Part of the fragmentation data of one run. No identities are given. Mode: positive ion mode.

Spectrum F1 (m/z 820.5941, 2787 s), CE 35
| m/z (Th) | Abundance |
| :--- | :--- |
| 641.4250 | 100 |
| 337.2939 | 48 |
| 623.4741 | 16 |
| 785.2896 | 8 |
| 361.2971 | 5 |
| 549.5353 | 3 |
| 803.1823 | 3 |
| 287.2984 | 3 |
| 499.4529 | 3 |

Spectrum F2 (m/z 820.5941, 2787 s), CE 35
| m/z (Th) | Abundance |
| :--- | :--- |
| 642.6408 | 100 |
| 641.5032 | 20 |
| 803.5161 | 12 |
| 624.3185 | 11 |
| 530.5394 | 9 |
| 336.9323 | 9 |
| 678.8289 | 9 |
| 569.7331 | 8 |
| 804.3192 | 8 |
| 786.0500 | 6 |
| 375.0438 | 6 |
| 778.6301 | 6 |
| 558.4903 | 5 |
| 540.3603 | 5 |
| 684.5779 | 5 |
| 638.4858 | 5 |
| 768.7883 | 4 |
| 680.5731 | 4 |

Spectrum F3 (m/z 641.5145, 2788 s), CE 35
| m/z (Th) | Abundance |
| :--- | :--- |
| 623.5134 | 100 |
| 549.5604 | 47 |
| 337.3077 | 13 |
| 567.5831 | 12 |
| 531.5486 | 11 |
| 287.2986 | 10 |
| 557.5103 | 7 |
| 285.3570 | 5 |
| 269.2230 | 5 |
| 475.4805 | 5 |
| 543.4776 | 4 |
| 361.3159 | 4 |
| 459.5033 | 4 |
| 529.4111 | 4 |
| 477.3909 | 4 |
| 503.3624 | 4 |
| 605.4611 | 3 |
| 571.5677 | 3 |

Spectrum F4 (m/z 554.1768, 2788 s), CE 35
| m/z (Th) | Abundance |
| :--- | :--- |
| 370.9529 | 100 |
| 535.5051 | 48 |
| 536.4281 | 42 |
| 519.0298 | 23 |
| 518.4047 | 11 |
| 311.3854 | 7 |
| 199.1765 | 6 |
| 355.1147 | 6 |
| 297.1910 | 4 |
| 533.3878 | 4 |
| 345.2905 | 3 |
| 397.0603 | 3 |
| 508.1293 | 3 |
| 491.2649 | 3 |
| 219.8222 | 2 |
| 461.3929 | 2 |

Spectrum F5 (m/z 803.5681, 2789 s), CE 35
| m/z (Th) | Abundance |
| :--- | :--- |
| 641.5783 | 100 |
| 785.4566 | 58 |
| 749.4135 | 16 |
| 662.8639 | 16 |
| 767.6343 | 15 |
| 725.4767 | 12 |
| 760.6966 | 10 |
| 683.4252 | 9 |
| 523.6532 | 9 |
| 639.6506 | 7 |
| 571.6819 | 7 |
| 661.5899 | 6 |
| 669.2311 | 6 |
| 505.1861 | 6 |
| 660.5528 | 6 |
| 365.2144 | 6 |
| 337.0342 | 6 |
| 564.0746 | 6 |

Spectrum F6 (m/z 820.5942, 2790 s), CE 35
| m/z (Th) | Abundance |
| :--- | :--- |
| 641.4012 | 100 |
| 337.2587 | 48 |
| 623.4184 | 15 |
| 785.3756 | 9 |
| 361.2329 | 4 |
| 549.4678 | 3 |
| 803.1771 | 3 |
| 339.3753 | 2 |
| 499.3700 | 2 |

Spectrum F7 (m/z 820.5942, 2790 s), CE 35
| m/z (Th) | Abundance |
| :--- | :--- |
| 642.4899 | 100 |
| 641.4716 | 22 |
| 624.7917 | 15 |
| 803.5743 | 11 |
| 786.3126 | 9 |
| 793.8378 | 8 |
| 391.2481 | 7 |
| 747.7017 | 6 |
| 762.6420 | 5 |
| 630.8840 | 5 |
| 362.3571 | 4 |
| 387.3259 | 4 |
| 720.9940 | 4 |
| 341.2938 | 4 |
| 663.3359 | 4 |
| 267.8610 | 4 |
| 609.9886 | 4 |
| 361.2706 | 4 |

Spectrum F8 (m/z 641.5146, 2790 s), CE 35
| m/z (Th) | Abundance |
| :--- | :--- |
| 623.4997 | 100 |
| 549.4359 | 48 |
| 337.3638 | 16 |
| 567.4479 | 12 |
| 531.5105 | 11 |
| 287.2711 | 9 |
| 339.2737 | 6 |
| 605.6141 | 6 |
| 529.5208 | 6 |
| 557.6038 | 6 |
| 503.4250 | 5 |
| 285.3465 | 5 |
| 361.4318 | 4 |
| 269.3181 | 4 |
| 489.4722 | 4 |
| 475.4651 | 3 |
| 515.4061 | 3 |
| 451.3879 | 3 |

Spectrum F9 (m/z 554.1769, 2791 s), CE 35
| m/z (Th) | Abundance |
| :--- | :--- |
| 370.9762 | 100 |
| 536.2715 | 53 |
| 535.3796 | 34 |
| 518.6198 | 22 |
| 355.1680 | 6 |
| 311.2839 | 6 |
| 519.2299 | 5 |
| 507.9188 | 5 |
| 497.5259 | 3 |
| 456.3674 | 3 |
| 491.3752 | 3 |
| 177.1147 | 3 |
| 309.3482 | 3 |
| 537.2685 | 3 |
| 490.2914 | 3 |
| 189.2142 | 3 |
| 417.1845 | 3 |
| 489.3397 | 3 |

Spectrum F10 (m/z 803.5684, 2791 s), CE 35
| m/z (Th) | Abundance |
| :--- | :--- |
| 641.5279 | 100 |
| 785.2432 | 57 |
| 767.4500 | 22 |
| 725.3702 | 14 |
| 785.9553 | 10 |
| 749.5610 | 8 |
| 665.6094 | 7 |
| 463.2950 | 7 |
| 717.7153 | 7 |
| 661.3564 | 7 |
| 707.6591 | 6 |
| 683.9344 | 6 |
| 444.8562 | 6 |
| 504.0793 | 6 |
| 379.4182 | 6 |
| 505.2371 | 5 |
| 623.5327 | 5 |
| 639.7139 | 5 |

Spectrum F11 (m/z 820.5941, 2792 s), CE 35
| m/z (Th) | Abundance |
| :--- | :--- |
| 641.4407 | 100 |
| 337.4021 | 52 |
| 623.4641 | 16 |
| 785.3000 | 8 |
| 361.3300 | 5 |
| 499.3008 | 3 |
| 287.2699 | 3 |
| 549.5220 | 2 |
| 339.3129 | 2 |

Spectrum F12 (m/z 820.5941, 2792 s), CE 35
| m/z (Th) | Abundance |
| :--- | :--- |
| 642.6037 | 100 |
| 641.7390 | 48 |
| 337.3785 | 40 |
| 786.0048 | 28 |
| 803.3277 | 22 |
| 624.6085 | 19 |
| 680.2136 | 12 |
| 777.3358 | 11 |
| 798.4254 | 11 |
| 245.7538 | 9 |
| 682.2189 | 9 |
| 550.6245 | 9 |
| 801.7985 | 9 |
| 445.3044 | 7 |
| 705.1944 | 7 |
| 525.4991 | 7 |
| 654.1179 | 6 |
| 465.7589 | 6 |

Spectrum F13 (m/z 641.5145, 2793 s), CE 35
| m/z (Th) | Abundance |
| :--- | :--- |
| 623.5272 | 100 |
| 549.4611 | 50 |
| 337.2634 | 16 |
| 567.5200 | 13 |
| 287.2431 | 11 |
| 531.5801 | 11 |
| 557.5186 | 8 |
| 605.4919 | 7 |
| 529.4287 | 5 |
| 285.3182 | 5 |
| 543.5308 | 5 |
| 489.4705 | 5 |
| 361.3663 | 4 |
| 477.4637 | 4 |
| 475.4568 | 4 |
| 465.3232 | 4 |
| 515.3493 | 3 |
| 585.5595 | 3 |

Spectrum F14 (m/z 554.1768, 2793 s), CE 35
| m/z (Th) | Abundance |
| :--- | :--- |
| 371.0655 | 100 |
| 536.4990 | 37 |
| 518.9407 | 28 |
| 535.7263 | 28 |
| 534.9303 | 16 |
| 370.4402 | 14 |
| 518.3254 | 8 |
| 355.0378 | 7 |
| 508.2095 | 5 |
| 511.5444 | 4 |
| 183.1157 | 4 |
| 491.2836 | 3 |
| 505.3726 | 3 |
| 429.3994 | 3 |
| 454.4713 | 3 |
| 405.3787 | 3 |
| 473.2252 | 2 |
| 462.4811 | 2 |

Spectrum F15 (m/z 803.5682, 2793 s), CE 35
| m/z (Th) | Abundance |
| :--- | :--- |
| 641.5319 | 100 |
| 785.4602 | 76 |
| 749.4017 | 34 |
| 767.4559 | 33 |
| 431.2994 | 21 |
| 662.7003 | 18 |
| 731.6828 | 14 |
| 287.1582 | 13 |
| 337.4024 | 12 |
| 559.4520 | 12 |
| 698.3550 | 9 |
| 768.0641 | 8 |
| 463.1804 | 7 |
| 653.4570 | 7 |
| 661.6792 | 6 |
| 445.1706 | 6 |
| 639.5064 | 6 |
| 531.2250 | 5 |

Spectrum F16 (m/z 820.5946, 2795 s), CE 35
| m/z (Th) | Abundance |
| :--- | :--- |
| 641.3774 | 100 |
| 337.3188 | 50 |
| 623.4529 | 18 |
| 785.4359 | 8 |
| 361.3926 | 4 |
| 549.4589 | 3 |
| 499.2637 | 3 |
| 287.3174 | 3 |
| 784.7828 | 2 |

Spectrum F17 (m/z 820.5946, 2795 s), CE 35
| m/z (Th) | Abundance |
| :--- | :--- |
| 642.5799 | 100 |
| 337.3892 | 85 |
| 641.8303 | 52 |
| 338.3307 | 42 |
| 624.3196 | 38 |
| 786.0593 | 19 |
| 558.4460 | 18 |
| 531.7243 | 13 |
| 568.4332 | 12 |
| 594.4438 | 12 |
| 600.2723 | 9 |
| 774.6777 | 9 |
| 285.1641 | 9 |
| 768.2259 | 9 |
| 637.1254 | 8 |
| 749.9477 | 8 |
| 655.6345 | 8 |
| 525.6084 | 8 |

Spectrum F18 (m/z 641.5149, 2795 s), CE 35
| m/z (Th) | Abundance |
| :--- | :--- |
| 623.4628 | 100 |
| 549.5436 | 46 |
| 337.2521 | 20 |
| 567.4611 | 13 |
| 287.3013 | 11 |
| 531.4819 | 10 |
| 557.6092 | 7 |
| 285.2782 | 6 |
| 529.3238 | 6 |
| 605.5209 | 6 |
| 515.4790 | 5 |
| 543.6435 | 5 |
| 267.2821 | 4 |
| 503.5684 | 4 |
| 361.3619 | 3 |
| 359.4084 | 3 |
| 475.4637 | 3 |
| 525.5191 | 3 |

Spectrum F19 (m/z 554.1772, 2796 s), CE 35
| m/z (Th) | Abundance |
| :--- | :--- |
| 370.9752 | 100 |
| 535.8655 | 42 |
| 536.6752 | 26 |
| 518.9212 | 19 |
| 534.9222 | 5 |
| 311.2289 | 4 |
| 523.2902 | 4 |
| 507.7112 | 4 |
| 407.3611 | 3 |
| 355.2235 | 3 |
| 509.4155 | 3 |
| 508.5327 | 3 |
| 461.3190 | 3 |
| 453.2495 | 3 |
| 497.5263 | 3 |
| 354.2808 | 2 |
| 495.5655 | 2 |
| 491.0931 | 2 |

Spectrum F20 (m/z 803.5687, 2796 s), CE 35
| m/z (Th) | Abundance |
| :--- | :--- |
| 785.4391 | 100 |
| 641.5738 | 85 |
| 767.2414 | 21 |
| 662.6176 | 20 |
| 749.6240 | 19 |
| 549.3547 | 10 |
| 760.7332 | 8 |
| 735.0020 | 8 |
| 725.3613 | 8 |
| 523.7594 | 6 |
| 683.3123 | 6 |
| 767.8430 | 5 |
| 637.3703 | 5 |
| 711.7518 | 4 |
| 498.7533 | 4 |
| 425.3200 | 4 |
| 731.2849 | 4 |
| 624.7603 | 4 |

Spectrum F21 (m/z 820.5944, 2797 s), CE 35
| m/z (Th) | Abundance |
| :--- | :--- |
| 641.4434 | 100 |
| 337.3272 | 48 |
| 623.6240 | 15 |
| 785.2383 | 9 |
| 549.5101 | 4 |
| 803.2565 | 3 |
| 287.3019 | 2 |
| 499.2520 | 2 |

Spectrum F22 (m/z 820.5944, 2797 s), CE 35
| m/z (Th) | Abundance |
| :--- | :--- |
| 642.5251 | 100 |
| 338.3439 | 26 |
| 337.2680 | 20 |
| 641.5002 | 13 |
| 803.6224 | 9 |
| 362.4008 | 6 |
| 804.5180 | 5 |
| 572.5136 | 5 |
| 786.3722 | 5 |
| 624.6697 | 4 |
| 775.8240 | 4 |
| 623.4608 | 4 |
| 361.2303 | 4 |
| 785.6353 | 3 |
| 614.6005 | 3 |
| 446.4149 | 3 |
| 762.7320 | 3 |
| 530.4495 | 3 |

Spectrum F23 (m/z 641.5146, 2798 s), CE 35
| m/z (Th) | Abundance |
| :--- | :--- |
| 623.4365 | 100 |
| 549.4681 | 45 |
| 337.3757 | 17 |
| 567.5327 | 15 |
| 531.4791 | 10 |
| 287.2569 | 10 |
| 605.5295 | 7 |
| 557.4431 | 7 |
| 339.3954 | 6 |
| 529.4238 | 6 |
| 285.2602 | 6 |
| 543.4879 | 5 |
| 473.4550 | 4 |
| 361.1607 | 4 |
| 475.3633 | 3 |
| 503.5060 | 3 |
| 359.3857 | 3 |
| 463.3801 | 3 |

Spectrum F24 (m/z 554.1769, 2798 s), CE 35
| m/z (Th) | Abundance |
| :--- | :--- |
| 371.0480 | 100 |
| 535.6969 | 50 |
| 536.4938 | 31 |
| 518.9269 | 27 |
| 370.3555 | 14 |
| 354.9211 | 8 |
| 297.0753 | 3 |
| 281.1721 | 3 |
| 505.3449 | 3 |
| 222.9255 | 2 |
| 509.3696 | 2 |
| 207.1299 | 2 |
| 491.1171 | 2 |
| 481.3036 | 2 |

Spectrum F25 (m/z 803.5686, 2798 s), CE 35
| m/z (Th) | Abundance |
| :--- | :--- |
| 641.3824 | 100 |
| 785.3850 | 97 |
| 767.4488 | 75 |
| 749.4157 | 39 |
| 662.4355 | 32 |
| 680.5472 | 25 |
| 707.4887 | 24 |
| 337.4112 | 21 |
| 725.3610 | 16 |
| 639.7209 | 15 |
| 722.1295 | 13 |
| 379.4639 | 13 |
| 445.2910 | 10 |
| 522.4703 | 9 |
| 549.7393 | 8 |
| 565.2625 | 7 |
| 683.2501 | 7 |
| 688.9171 | 7 |

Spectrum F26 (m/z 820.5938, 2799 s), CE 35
| m/z (Th) | Abundance |
| :--- | :--- |
| 641.4626 | 100 |
| 337.3214 | 51 |
| 623.5086 | 16 |
| 785.2585 | 10 |
| 361.4149 | 5 |
| 803.2310 | 3 |
| 549.6147 | 3 |
| 287.3407 | 2 |
| 499.3422 | 2 |

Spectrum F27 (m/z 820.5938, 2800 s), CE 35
| m/z (Th) | Abundance |
| :--- | :--- |
| 642.4319 | 100 |
| 338.3184 | 41 |
| 337.3109 | 35 |
| 641.5476 | 28 |
| 624.5714 | 13 |
| 786.1732 | 12 |
| 802.9957 | 11 |
| 803.9704 | 10 |
| 680.4716 | 10 |
| 361.1804 | 8 |
| 669.4490 | 8 |
| 541.1756 | 7 |
| 447.1973 | 6 |
| 287.8269 | 5 |
| 587.4150 | 5 |
| 461.5656 | 5 |
| 643.1292 | 4 |
| 550.4578 | 4 |

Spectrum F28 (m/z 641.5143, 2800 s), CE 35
| m/z (Th) | Abundance |
| :--- | :--- |
| 623.4598 | 100 |
| 549.5434 | 47 |
| 337.3799 | 15 |
| 287.2917 | 12 |
| 567.5036 | 11 |
| 531.4474 | 11 |
| 557.4844 | 6 |
| 269.3276 | 6 |
| 605.3817 | 6 |
| 285.3192 | 6 |
| 339.3493 | 5 |
| 543.4788 | 5 |
| 529.5247 | 5 |
| 503.4235 | 5 |
| 361.3231 | 4 |
| 465.5279 | 4 |
| 489.4492 | 3 |
| 515.3356 | 3 |

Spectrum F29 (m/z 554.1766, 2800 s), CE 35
| m/z (Th) | Abundance |
| :--- | :--- |
| 370.9911 | 100 |
| 536.4102 | 33 |
| 535.6676 | 26 |
| 355.2752 | 6 |
| 535.0126 | 5 |
| 491.1830 | 5 |
| 497.2523 | 4 |
| 445.2352 | 3 |
| 222.9109 | 2 |

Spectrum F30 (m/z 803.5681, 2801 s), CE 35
| m/z (Th) | Abundance |
| :--- | :--- |
| 641.4855 | 100 |
| 785.3533 | 76 |
| 767.4374 | 30 |
| 337.3289 | 21 |
| 707.6450 | 15 |
| 662.5384 | 13 |
| 749.6335 | 12 |
| 711.2374 | 12 |
| 731.5176 | 12 |
| 639.6448 | 11 |
| 505.1888 | 9 |
| 680.6301 | 8 |
| 463.2090 | 7 |
| 740.1947 | 7 |
| 683.0951 | 6 |
| 522.3556 | 6 |
| 760.4219 | 6 |
| 621.6057 | 6 |

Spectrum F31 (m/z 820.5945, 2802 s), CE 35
| m/z (Th) | Abundance |
| :--- | :--- |
| 641.4249 | 100 |
| 337.3011 | 53 |
| 623.5845 | 15 |
| 785.5023 | 7 |
| 361.3170 | 5 |
| 803.0839 | 4 |
| 499.3792 | 3 |
| 784.8392 | 3 |
| 549.5828 | 2 |

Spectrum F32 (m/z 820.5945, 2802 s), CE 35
| m/z (Th) | Abundance |
| :--- | :--- |
| 642.6130 | 100 |
| 338.3004 | 63 |
| 337.3449 | 46 |
| 641.6149 | 43 |
| 624.3489 | 25 |
| 785.7404 | 17 |
| 804.0309 | 14 |
| 614.2774 | 13 |
| 803.1404 | 10 |
| 550.5989 | 7 |
| 722.4864 | 7 |
| 498.4023 | 7 |
| 680.3795 | 6 |
| 811.9356 | 6 |
| 361.3771 | 6 |
| 549.2222 | 5 |
| 804.7213 | 5 |
| 775.4758 | 5 |

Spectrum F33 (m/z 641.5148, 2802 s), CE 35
| m/z (Th) | Abundance |
| :--- | :--- |
| 623.4781 | 100 |
| 549.5385 | 48 |
| 337.3674 | 16 |
| 567.4647 | 12 |
| 531.6371 | 11 |
| 287.3332 | 10 |
| 339.4109 | 7 |
| 557.4544 | 7 |
| 605.4919 | 5 |
| 543.4112 | 5 |
| 529.4313 | 5 |
| 503.3579 | 5 |
| 269.2132 | 4 |
| 361.3509 | 4 |
| 359.2992 | 4 |
| 475.4828 | 4 |
| 463.5093 | 3 |
| 515.4347 | 3 |

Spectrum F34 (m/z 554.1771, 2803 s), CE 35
| m/z (Th) | Abundance |
| :--- | :--- |
| 370.9689 | 100 |
| 536.0997 | 30 |
| 535.3073 | 26 |
| 519.0733 | 16 |
| 518.4220 | 11 |
| 536.7933 | 10 |
| 534.2906 | 6 |
| 355.2524 | 5 |
| 508.1453 | 5 |
| 354.3744 | 2 |
| 517.6711 | 2 |
| 409.2303 | 2 |
| 532.9966 | 2 |

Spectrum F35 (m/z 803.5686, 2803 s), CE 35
| m/z (Th) | Abundance |
| :--- | :--- |
| 785.3123 | 100 |
| 641.5479 | 89 |
| 767.3745 | 37 |
| 749.2960 | 24 |
| 662.4802 | 18 |
| 496.2921 | 17 |
| 639.6038 | 14 |
| 683.5820 | 12 |
| 665.6993 | 11 |
| 725.3082 | 11 |
| 759.4734 | 10 |
| 499.0789 | 10 |
| 353.1885 | 10 |
| 649.3011 | 9 |
| 611.8574 | 8 |
| 669.8199 | 8 |
| 561.0235 | 8 |
| 409.1917 | 8 |

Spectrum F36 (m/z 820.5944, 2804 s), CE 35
| m/z (Th) | Abundance |
| :--- | :--- |
| 641.4174 | 100 |
| 337.3463 | 51 |
| 623.5521 | 17 |
| 785.3256 | 8 |
| 361.3317 | 6 |
| 287.3488 | 3 |
| 499.2792 | 3 |
| 549.4223 | 2 |
| 803.1634 | 2 |

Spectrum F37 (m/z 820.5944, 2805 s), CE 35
| m/z (Th) | Abundance |
| :--- | :--- |
| 642.4946 | 100 |
| 338.3513 | 40 |
| 641.5606 | 24 |
| 804.3596 | 14 |
| 624.4348 | 12 |
| 786.4500 | 11 |
| 504.5536 | 9 |
| 623.4368 | 7 |
| 802.9796 | 6 |
| 613.5977 | 6 |
| 500.2212 | 6 |
| 675.7858 | 5 |
| 596.2808 | 5 |
| 362.2348 | 5 |
| 515.0577 | 4 |
| 657.4637 | 4 |
| 785.7378 | 4 |
| 288.3474 | 4 |

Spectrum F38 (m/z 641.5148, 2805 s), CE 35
| m/z (Th) | Abundance |
| :--- | :--- |
| 623.5129 | 100 |
| 549.4042 | 51 |
| 287.2633 | 14 |
| 337.3530 | 14 |
| 567.3786 | 13 |
| 531.5032 | 12 |
| 557.5818 | 7 |
| 529.4044 | 6 |
| 339.3548 | 6 |
| 605.6063 | 6 |
| 285.3542 | 6 |
| 543.4691 | 5 |
| 361.3696 | 5 |
| 489.4264 | 4 |
| 269.3116 | 4 |
| 503.4065 | 4 |
| 475.3634 | 4 |
| 359.4090 | 4 |

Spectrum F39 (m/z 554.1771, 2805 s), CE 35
| m/z (Th) | Abundance |
| :--- | :--- |
| 371.0415 | 100 |
| 535.6707 | 49 |
| 536.4882 | 25 |
| 518.9726 | 24 |
| 311.3343 | 10 |
| 355.1730 | 8 |
| 397.4165 | 5 |
| 509.3221 | 5 |
| 490.7928 | 5 |
| 301.1225 | 4 |
| 537.1022 | 4 |
| 315.1931 | 4 |
| 203.0567 | 3 |
| 421.1485 | 3 |
| 409.2903 | 3 |
| 211.1384 | 3 |
| 183.0349 | 2 |
| 281.2768 | 2 |

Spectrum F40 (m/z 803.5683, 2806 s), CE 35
| m/z (Th) | Abundance |
| :--- | :--- |
| 641.5266 | 100 |
| 785.5389 | 55 |
| 767.5784 | 25 |
| 662.7495 | 20 |
| 725.1993 | 17 |
| 749.5499 | 10 |
| 771.1102 | 10 |
| 623.3097 | 10 |
| 731.5276 | 9 |
| 784.7090 | 9 |
| 760.7099 | 8 |
| 639.7129 | 8 |
| 680.9193 | 8 |
| 707.5186 | 6 |
| 496.1614 | 5 |
| 499.3858 | 5 |
| 396.4869 | 5 |
| 549.5522 | 5 |

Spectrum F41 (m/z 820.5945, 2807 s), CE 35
| m/z (Th) | Abundance |
| :--- | :--- |
| 641.4429 | 100 |
| 337.2905 | 51 |
| 623.5344 | 16 |
| 785.3013 | 8 |
| 361.2755 | 5 |
| 549.4296 | 3 |
| 499.3021 | 2 |
| 339.2957 | 2 |

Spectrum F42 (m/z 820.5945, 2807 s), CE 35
| m/z (Th) | Abundance |
| :--- | :--- |
| 642.5164 | 100 |
| 641.3840 | 22 |
| 803.2723 | 17 |
| 624.4412 | 14 |
| 786.5270 | 13 |
| 804.3655 | 9 |
| 340.3595 | 7 |
| 623.5660 | 7 |
| 463.9881 | 6 |
| 309.2598 | 4 |
| 595.7025 | 4 |
| 550.4409 | 4 |
| 362.4193 | 3 |
| 599.6161 | 3 |
| 674.5826 | 3 |
| 361.8125 | 3 |
| 537.2565 | 3 |
| 638.8104 | 2 |

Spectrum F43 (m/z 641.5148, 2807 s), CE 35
| m/z (Th) | Abundance |
| :--- | :--- |
| 623.4820 | 100 |
| 549.5218 | 47 |
| 337.3235 | 15 |
| 531.4272 | 11 |
| 567.4683 | 11 |
| 287.2285 | 10 |
| 557.4764 | 7 |
| 285.3110 | 6 |
| 339.3904 | 6 |
| 605.5387 | 5 |
| 543.3611 | 5 |
| 503.5128 | 5 |
| 475.3598 | 4 |
| 489.4192 | 4 |
| 529.5886 | 4 |
| 361.3717 | 4 |
| 269.3088 | 4 |
| 359.2513 | 4 |

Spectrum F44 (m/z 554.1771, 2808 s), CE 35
| m/z (Th) | Abundance |
| :--- | :--- |
| 371.0054 | 100 |
| 535.5941 | 36 |
| 536.3707 | 34 |
| 518.9085 | 24 |
| 355.1465 | 9 |
| 537.1201 | 5 |
| 281.2968 | 4 |
| 533.6039 | 3 |
| 522.3644 | 3 |
| 322.2461 | 2 |

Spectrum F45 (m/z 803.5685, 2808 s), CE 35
| m/z (Th) | Abundance |
| :--- | :--- |
| 785.4255 | 100 |
| 641.6085 | 91 |
| 662.4841 | 22 |
| 725.2722 | 19 |
| 522.6526 | 14 |
| 639.5596 | 14 |
| 497.4232 | 13 |
| 749.2795 | 13 |
| 337.2952 | 11 |
| 496.2626 | 10 |
| 731.5729 | 9 |
| 767.2755 | 9 |
| 707.5978 | 9 |
| 640.3462 | 8 |
| 463.5453 | 8 |
| 725.9348 | 7 |
| 407.8557 | 7 |
| 498.4656 | 6 |

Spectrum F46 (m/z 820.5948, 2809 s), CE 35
| m/z (Th) | Abundance |
| :--- | :--- |
| 641.4321 | 100 |
| 337.3925 | 48 |
| 623.5461 | 16 |
| 785.4163 | 8 |
| 361.3367 | 4 |
| 803.2061 | 3 |
| 549.4682 | 3 |
| 287.1617 | 3 |
| 499.3806 | 3 |

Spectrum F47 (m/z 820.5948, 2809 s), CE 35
| m/z (Th) | Abundance |
| :--- | :--- |
| 642.3638 | 100 |
| 337.2745 | 41 |
| 338.2816 | 28 |
| 786.2703 | 17 |
| 641.3449 | 17 |
| 624.5801 | 16 |
| 623.7933 | 11 |
| 803.4315 | 11 |
| 606.5732 | 5 |
| 804.8880 | 4 |
| 740.4822 | 4 |
| 680.1425 | 4 |
| 568.4650 | 4 |
| 647.5262 | 3 |
| 761.2750 | 3 |
| 777.2700 | 3 |
| 750.9097 | 3 |
| 266.1636 | 3 |

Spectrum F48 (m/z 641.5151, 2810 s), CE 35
| m/z (Th) | Abundance |
| :--- | :--- |
| 623.4888 | 100 |
| 549.4422 | 46 |
| 337.2855 | 15 |
| 567.5259 | 13 |
| 287.2568 | 12 |
| 531.4821 | 11 |
| 285.2599 | 7 |
| 557.5741 | 6 |
| 269.2971 | 5 |
| 605.6119 | 4 |
| 543.4004 | 4 |
| 529.4867 | 4 |
| 503.4446 | 4 |
| 359.4301 | 4 |
| 475.4749 | 4 |
| 451.3938 | 4 |
| 437.4399 | 4 |
| 489.4525 | 4 |

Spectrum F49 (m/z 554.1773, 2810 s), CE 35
| m/z (Th) | Abundance |
| :--- | :--- |
| 371.0005 | 100 |
| 536.3442 | 47 |
| 535.6829 | 28 |
| 518.9242 | 28 |
| 354.9069 | 9 |
| 534.8653 | 8 |
| 518.2004 | 7 |
| 223.0356 | 6 |
| 296.9673 | 3 |
| 507.3930 | 3 |
| 444.5292 | 2 |
| 473.3805 | 2 |
| 509.3574 | 2 |
| 505.3559 | 2 |
| 511.8594 | 2 |
| 307.2327 | 2 |
| 427.5018 | 2 |
| 311.2170 | 2 |

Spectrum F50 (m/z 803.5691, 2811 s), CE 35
| m/z (Th) | Abundance |
| :--- | :--- |
| 641.4763 | 100 |
| 767.5933 | 25 |
| 785.3718 | 24 |
| 749.5666 | 19 |
| 662.7478 | 17 |
| 497.0349 | 12 |
| 760.2625 | 12 |
| 661.8426 | 9 |
| 665.7708 | 9 |
| 639.5988 | 8 |
| 431.3837 | 7 |
| 683.7094 | 6 |
| 677.7661 | 6 |
| 337.0628 | 6 |
| 707.7872 | 6 |
| 731.6223 | 6 |
| 521.4794 | 4 |
| 653.6524 | 4 |

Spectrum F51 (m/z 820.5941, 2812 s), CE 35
| m/z (Th) | Abundance |
| :--- | :--- |
| 641.5519 | 100 |
| 337.3076 | 49 |
| 623.5291 | 17 |
| 785.3484 | 8 |
| 361.3643 | 5 |
| 803.2831 | 2 |
| 287.2091 | 2 |
| 339.3577 | 2 |

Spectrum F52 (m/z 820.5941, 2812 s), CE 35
| m/z (Th) | Abundance |
| :--- | :--- |
| 642.4446 | 100 |
| 337.2120 | 86 |
| 338.2246 | 56 |
| 641.6580 | 33 |
| 786.2469 | 19 |
| 624.3891 | 18 |
| 803.3289 | 10 |
| 785.6022 | 9 |
| 603.5047 | 7 |
| 751.5389 | 7 |
| 623.4375 | 6 |
| 419.8770 | 6 |
| 804.1111 | 5 |
| 569.1423 | 5 |
| 421.4568 | 5 |
| 540.0938 | 5 |
| 680.5609 | 4 |
| 477.5677 | 4 |

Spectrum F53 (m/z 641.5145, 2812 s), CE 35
| m/z (Th) | Abundance |
| :--- | :--- |
| 623.4896 | 100 |
| 549.4482 | 46 |
| 337.3285 | 16 |
| 567.5059 | 13 |
| 531.4520 | 10 |
| 287.2372 | 8 |
| 557.5079 | 8 |
| 339.3735 | 6 |
| 605.4553 | 6 |
| 285.3109 | 5 |
| 269.3216 | 5 |
| 529.4274 | 5 |
| 359.3136 | 4 |
| 515.4362 | 4 |
| 543.4324 | 4 |
| 475.3820 | 4 |
| 489.4213 | 4 |
| 503.4682 | 4 |

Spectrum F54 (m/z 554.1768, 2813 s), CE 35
| m/z (Th) | Abundance |
| :--- | :--- |
| 371.0804 | 100 |
| 536.0092 | 61 |
| 518.7817 | 25 |
| 536.7340 | 20 |
| 535.2499 | 14 |
| 355.0461 | 6 |
| 491.3172 | 4 |
| 523.0006 | 3 |
| 534.1672 | 3 |
| 251.1957 | 2 |
| 409.2160 | 2 |
| 473.4174 | 2 |
| 207.1107 | 2 |
| 415.1794 | 2 |

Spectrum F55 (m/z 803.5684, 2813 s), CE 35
| m/z (Th) | Abundance |
| :--- | :--- |
| 641.4833 | 100 |
| 785.2300 | 43 |
| 767.1788 | 22 |
| 725.3156 | 20 |
| 749.4553 | 19 |
| 662.6987 | 14 |
| 523.4996 | 11 |
| 337.2394 | 10 |
| 639.3710 | 10 |
| 605.7929 | 8 |
| 623.4651 | 8 |
| 731.0897 | 8 |
| 496.4946 | 7 |
| 707.6089 | 7 |
| 785.9454 | 6 |
| 661.5314 | 6 |
| 615.4667 | 6 |
| 549.4661 | 6 |

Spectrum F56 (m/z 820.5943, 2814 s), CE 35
| m/z (Th) | Abundance |
| :--- | :--- |
| 641.4415 | 100 |
| 337.2952 | 48 |
| 623.4703 | 16 |
| 785.3734 | 8 |
| 361.3042 | 4 |
| 803.2944 | 3 |
| 549.5024 | 3 |
| 499.2887 | 2 |
| 287.2924 | 2 |

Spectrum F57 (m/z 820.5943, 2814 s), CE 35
| m/z (Th) | Abundance |
| :--- | :--- |
| 642.5226 | 100 |
| 337.2464 | 32 |
| 641.5558 | 27 |
| 338.3159 | 25 |
| 624.4775 | 23 |
| 803.5409 | 20 |
| 775.6501 | 7 |
| 579.7038 | 6 |
| 804.2863 | 6 |
| 785.4712 | 6 |
| 758.2762 | 6 |
| 548.5332 | 6 |
| 544.1779 | 6 |
| 540.3456 | 4 |
| 270.3038 | 4 |
| 475.1697 | 4 |
| 476.5782 | 4 |
| 530.5704 | 4 |

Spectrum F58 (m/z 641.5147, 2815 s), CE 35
| m/z (Th) | Abundance |
| :--- | :--- |
| 623.4622 | 100 |
| 549.4583 | 51 |
| 337.3980 | 16 |
| 567.5641 | 13 |
| 287.2820 | 12 |
| 531.5861 | 10 |
| 339.3494 | 8 |
| 529.3763 | 6 |
| 557.5109 | 6 |
| 285.3333 | 6 |
| 605.5998 | 5 |
| 543.5371 | 4 |
| 361.4258 | 4 |
| 515.4594 | 4 |
| 269.2875 | 4 |
| 503.4865 | 4 |
| 359.3050 | 4 |
| 475.3115 | 3 |

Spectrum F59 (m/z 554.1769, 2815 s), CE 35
| m/z (Th) | Abundance |
| :--- | :--- |
| 370.9679 | 100 |
| 536.3743 | 74 |
| 535.4270 | 41 |
| 518.7846 | 36 |
| 222.8869 | 7 |
| 311.2232 | 6 |
| 199.1559 | 4 |
| 355.2930 | 4 |
| 525.6483 | 4 |
| 337.8420 | 3 |
| 509.3359 | 3 |
| 490.8131 | 3 |
| 502.8311 | 3 |
| 447.0142 | 3 |
| 517.6985 | 3 |
| 507.2742 | 3 |
| 505.3073 | 3 |
| 279.2034 | 3 |

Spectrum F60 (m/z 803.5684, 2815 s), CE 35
| m/z (Th) | Abundance |
| :--- | :--- |
| 641.5399 | 100 |
| 785.4694 | 80 |
| 662.6050 | 28 |
| 767.5057 | 21 |
| 749.5735 | 14 |
| 495.6031 | 11 |
| 731.6098 | 7 |
| 683.4646 | 7 |
| 639.6234 | 6 |
| 525.9215 | 6 |
| 711.1835 | 6 |
| 684.1169 | 6 |
| 623.6796 | 5 |
| 585.3300 | 5 |
| 498.4695 | 5 |
| 760.7021 | 5 |
| 481.2623 | 5 |
| 387.3460 | 5 |

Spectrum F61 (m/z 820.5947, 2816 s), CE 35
| m/z (Th) | Abundance |
| :--- | :--- |
| 641.4432 | 100 |
| 337.3091 | 51 |
| 623.5317 | 18 |
| 785.2301 | 8 |
| 361.3606 | 4 |
| 549.4231 | 3 |
| 287.2472 | 3 |
| 803.1661 | 3 |
| 499.3096 | 3 |

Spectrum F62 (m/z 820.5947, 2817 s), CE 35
| m/z (Th) | Abundance |
| :--- | :--- |
| 642.3356 | 100 |
| 337.3008 | 25 |
| 338.1273 | 16 |
| 803.5283 | 10 |
| 624.5416 | 9 |
| 641.0446 | 7 |
| 786.2322 | 6 |
| 512.4606 | 6 |
| 804.3259 | 6 |
| 499.1043 | 5 |
| 549.6000 | 5 |
| 550.5884 | 4 |
| 768.4048 | 4 |
| 761.7914 | 4 |
| 593.0487 | 4 |
| 610.0886 | 4 |
| 362.2928 | 3 |
| 394.7114 | 3 |

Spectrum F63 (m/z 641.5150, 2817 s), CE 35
| m/z (Th) | Abundance |
| :--- | :--- |
| 623.5112 | 100 |
| 549.5320 | 42 |
| 337.3574 | 14 |
| 567.5364 | 12 |
| 531.4769 | 11 |
| 287.3312 | 10 |
| 557.5282 | 7 |
| 339.3428 | 7 |
| 605.5728 | 6 |
| 543.3725 | 6 |
| 285.2885 | 5 |
| 269.2803 | 4 |
| 489.4544 | 4 |
| 529.5212 | 4 |
| 503.4965 | 4 |
| 475.4981 | 4 |
| 515.4774 | 4 |
| 335.3984 | 3 |

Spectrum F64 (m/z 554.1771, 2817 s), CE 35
| m/z (Th) | Abundance |
| :--- | :--- |
| 371.0331 | 100 |
| 536.3568 | 60 |
| 518.9652 | 33 |
| 535.3589 | 31 |
| 354.9666 | 8 |
| 518.3013 | 5 |
| 335.1419 | 4 |
| 537.2977 | 4 |
| 509.2540 | 3 |
| 508.3529 | 3 |
| 419.8589 | 2 |
| 493.4352 | 2 |
| 456.7161 | 2 |
| 317.2607 | 2 |
| 522.3445 | 2 |
| 286.7766 | 2 |

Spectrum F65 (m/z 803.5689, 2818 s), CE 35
| m/z (Th) | Abundance |
| :--- | :--- |
| 641.5479 | 100 |
| 785.3375 | 62 |
| 767.3470 | 43 |
| 662.6667 | 17 |
| 731.3115 | 16 |
| 725.3025 | 14 |
| 639.4057 | 12 |
| 529.5547 | 12 |
| 643.5886 | 10 |
| 683.1794 | 8 |
| 680.7327 | 7 |
| 749.6942 | 7 |
| 589.2324 | 7 |
| 505.3755 | 6 |
| 550.1842 | 6 |
| 759.6850 | 6 |
| 460.3272 | 6 |
| 609.9973 | 5 |

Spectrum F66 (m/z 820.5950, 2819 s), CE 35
| m/z (Th) | Abundance |
| :--- | :--- |
| 641.4224 | 100 |
| 337.3372 | 50 |
| 623.5080 | 17 |
| 785.2319 | 8 |
| 361.2495 | 4 |
| 287.3580 | 3 |
| 499.3169 | 3 |
| 549.4698 | 2 |

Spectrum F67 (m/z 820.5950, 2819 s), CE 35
| m/z (Th) | Abundance |
| :--- | :--- |
| 642.4816 | 100 |
| 338.3292 | 33 |
| 337.2171 | 26 |
| 624.5773 | 26 |
| 641.5687 | 19 |
| 786.3127 | 10 |
| 458.8328 | 9 |
| 761.4146 | 7 |
| 753.2783 | 7 |
| 803.4383 | 6 |
| 659.5245 | 5 |
| 750.2858 | 5 |
| 463.0137 | 5 |
| 804.2888 | 4 |
| 497.3596 | 4 |
| 424.3038 | 4 |
| 339.3790 | 4 |
| 527.7922 | 4 |

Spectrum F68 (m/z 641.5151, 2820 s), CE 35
| m/z (Th) | Abundance |
| :--- | :--- |
| 623.4832 | 100 |
| 549.4646 | 54 |
| 337.3005 | 19 |
| 567.5840 | 15 |
| 287.3285 | 11 |
| 531.6364 | 10 |
| 557.5590 | 9 |
| 285.2258 | 7 |
| 605.4951 | 7 |
| 529.4525 | 7 |
| 503.3831 | 5 |
| 359.3362 | 4 |
| 515.4011 | 4 |
| 361.2123 | 4 |
| 445.4572 | 4 |
| 543.4651 | 3 |
| 365.4330 | 3 |
| 463.4025 | 3 |

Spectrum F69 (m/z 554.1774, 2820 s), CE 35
| m/z (Th) | Abundance |
| :--- | :--- |
| 370.9646 | 100 |
| 535.7399 | 58 |
| 536.5948 | 27 |
| 518.8894 | 24 |
| 518.1141 | 8 |
| 314.7723 | 6 |
| 534.7032 | 6 |
| 354.9907 | 6 |
| 281.1735 | 4 |
| 508.4269 | 3 |
| 481.4199 | 3 |
| 483.5070 | 2 |
| 490.8237 | 2 |
| 445.1017 | 2 |
| 473.2857 | 2 |
| 494.3286 | 2 |
| 503.6602 | 2 |

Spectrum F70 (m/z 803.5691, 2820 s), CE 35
| m/z (Th) | Abundance |
| :--- | :--- |
| 641.6307 | 100 |
| 785.4117 | 74 |
| 767.3184 | 33 |
| 337.3064 | 21 |
| 662.6348 | 17 |
| 623.5628 | 11 |
| 639.4978 | 9 |
| 680.7264 | 9 |
| 463.3668 | 9 |
| 749.2922 | 8 |
| 679.9578 | 8 |
| 760.7535 | 8 |
| 495.1912 | 7 |
| 653.6088 | 7 |
| 681.3633 | 7 |
| 549.4789 | 6 |
| 725.4023 | 6 |
| 737.1276 | 6 |

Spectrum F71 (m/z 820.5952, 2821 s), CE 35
| m/z (Th) | Abundance |
| :--- | :--- |
| 641.4240 | 100 |
| 337.2604 | 48 |
| 623.5411 | 14 |
| 785.3088 | 8 |
| 361.2734 | 5 |
| 803.2632 | 3 |
| 549.5095 | 3 |
| 499.2653 | 3 |
| 287.3332 | 3 |

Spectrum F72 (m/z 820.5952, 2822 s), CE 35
| m/z (Th) | Abundance |
| :--- | :--- |
| 642.4368 | 100 |
| 337.3190 | 37 |
| 338.3723 | 24 |
| 641.3752 | 13 |
| 768.6075 | 8 |
| 802.9828 | 7 |
| 287.3524 | 7 |
| 624.5546 | 6 |
| 785.5927 | 5 |
| 803.7437 | 5 |
| 680.3499 | 4 |
| 638.7030 | 4 |
| 757.9557 | 4 |
| 554.3090 | 3 |
| 530.3826 | 3 |
| 537.3303 | 3 |
| 786.3826 | 3 |
| 511.8142 | 3 |

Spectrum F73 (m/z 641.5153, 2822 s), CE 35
| m/z (Th) | Abundance |
| :--- | :--- |
| 623.4493 | 100 |
| 549.4879 | 43 |
| 567.4731 | 13 |
| 337.3223 | 13 |
| 531.5460 | 10 |
| 287.2448 | 9 |
| 557.4418 | 7 |
| 339.3792 | 5 |
| 285.2333 | 5 |
| 489.4241 | 5 |
| 529.5231 | 5 |
| 543.5002 | 5 |
| 475.4987 | 4 |
| 605.3902 | 4 |
| 361.3387 | 4 |
| 503.4493 | 4 |
| 359.2979 | 4 |
| 517.4219 | 3 |

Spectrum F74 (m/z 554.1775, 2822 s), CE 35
| m/z (Th) | Abundance |
| :--- | :--- |
| 371.0543 | 100 |
| 536.3102 | 53 |
| 518.5994 | 33 |
| 535.3895 | 31 |
| 461.7921 | 9 |
| 355.1320 | 8 |
| 509.2757 | 7 |
| 523.1935 | 5 |
| 472.8347 | 4 |
| 253.2511 | 4 |
| 370.1857 | 4 |
| 423.7308 | 4 |
| 187.1831 | 3 |
| 456.4438 | 3 |
| 460.6597 | 3 |
| 534.1782 | 3 |
| 385.8817 | 3 |
| 279.3219 | 2 |

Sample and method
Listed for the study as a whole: Physcomitrium patens, blank sample
Mass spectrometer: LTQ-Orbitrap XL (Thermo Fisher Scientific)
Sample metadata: organism: Physcomitrium patens; strain: Gransden; tissue: gametophore
Study: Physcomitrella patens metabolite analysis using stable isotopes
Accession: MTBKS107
